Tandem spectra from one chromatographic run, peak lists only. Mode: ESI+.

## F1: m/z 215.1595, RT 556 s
strong (>30%): 158.1901
medium (5-30%): 107.0476 135.0435 146.0604 159.1947 167.0854 211.1425 213.0915
weak (<5%): 103.0528 129.0691 134.9549 136.0461 138.1272 183.1488 191.0860 192.0939 212.1484 213.1490

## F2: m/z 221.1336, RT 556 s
strong (>30%): 105.0679 115.0530 118.9472 134.9560 146.0601 149.0235 191.0847
medium (5-30%): 95.0838 103.9235 119.9592 128.0620 130.0312 131.0451 131.0713 135.0421 135.9250 140.0081 141.0094 147.0638 147.1117 151.1228 159.0657 164.1540 167.0976 170.0378 189.0817 192.0905 202.0803

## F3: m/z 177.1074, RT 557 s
strong (>30%): 103.0527 115.0535 117.0683 128.0607 135.0907
medium (5-30%): 96.0544 99.9857 101.0039 104.0448 107.0846 110.9764 112.9727 116.0037 117.9458 122.0724 123.1173 126.9444 127.0544 129.0786 129.9350 132.9621 134.9671 152.0677 153.0644 155.0592 157.0693 165.0663 175.0156

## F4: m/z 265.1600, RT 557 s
strong (>30%): 107.0478 135.0434 213.0910
medium (5-30%): 103.0532 141.0690 152.0623 165.0688 167.0858 177.0696 195.0797 214.0947
weak (<5%): 105.0322 105.0671 117.0322 121.0271 123.0421 129.0678 136.0464 153.0726 155.0867 157.1013 160.9511 166.0765 178.0748 185.0958 192.0938 199.0733 239.1062

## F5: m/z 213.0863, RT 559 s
strong (>30%): 98.0585 114.0904 154.0732 158.1896 183.1500 211.1456
medium (5-30%): 97.0628 99.0627 103.0546 104.9565 107.0465 115.0944 118.9669 121.1005 122.0833 124.0054 130.0727 131.0821 137.9708 138.1268 139.1222 145.0954 152.0614 153.0665 159.1940 166.9868 202.0838 208.0404

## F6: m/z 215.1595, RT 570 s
strong (>30%): 98.0589 155.0746 191.0855
medium (5-30%): 96.0798 97.0363 97.0748 102.9847 107.9385 114.0444 114.0908 115.0542 116.9837 118.0646 119.0001 120.9881 123.0039 123.0881 133.0433 133.9528 134.9551 137.0682 140.0418 146.0577 165.0727 168.9663 176.0607 192.0932 205.0331

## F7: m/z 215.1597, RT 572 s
strong (>30%): 98.0584 146.0612 191.0865
medium (5-30%): 105.0680 109.0750 115.0512 116.1071 117.0683 120.9351 120.9886 124.9989 130.9988 134.9540 137.0707 140.0487 140.9974 142.0814 146.0931 152.0599 154.0736 155.0808 155.8923 165.0737 166.0703 166.1231 192.0971 201.0671 211.1432

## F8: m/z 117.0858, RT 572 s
strong (>30%): 104.0539 110.9568

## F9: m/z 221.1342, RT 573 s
strong (>30%): 134.9555 146.0590 191.0848
medium (5-30%): 107.0851 113.0993 113.9594 117.0677 119.0489 120.0417 131.0716 131.9029 132.0786 135.0443 141.0728 142.0401 147.0152 149.0220 160.0755 165.0695 173.1080 176.9862 183.0957 189.0699 191.0030 191.0320 191.1126 192.0922 207.0332

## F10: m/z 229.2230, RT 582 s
strong (>30%): 172.2059
medium (5-30%): 97.9680 125.0710 173.2089 181.0939
weak (<5%): 95.0851 105.9298 113.1290 117.0675 119.0044 121.9636 126.9318 126.9640 128.0612 129.9496 130.9595 132.0554 132.9940 135.0274 136.9745 140.9904 143.0155 145.9422 150.9497 170.1901 182.1545 202.0795 209.9261

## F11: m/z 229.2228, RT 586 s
strong (>30%): 172.2059
medium (5-30%): 173.2092

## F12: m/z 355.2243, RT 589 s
strong (>30%): 355.2271
medium (5-30%): 105.0722 118.9739 127.0761 133.0988 134.9589 143.0968 157.0663 158.9609 160.0806 194.9626 201.0627 209.0239 220.0868 226.0416 229.2294 230.1119 235.1088 280.0963 282.2750 283.2874 294.1840 311.2294 313.1965 334.3148
weak (<5%): 95.0456 107.0106 107.0851

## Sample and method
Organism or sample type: Photorhabdus or Xenorhabdus
Acquired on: impact
Preparation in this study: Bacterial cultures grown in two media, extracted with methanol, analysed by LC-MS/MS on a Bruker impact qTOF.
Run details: extract: methanol; material: bacterial culture extract; method: Bruker impact qTOF LC-MS/MS
Study: PhotoXeno Thai screen
Keywords: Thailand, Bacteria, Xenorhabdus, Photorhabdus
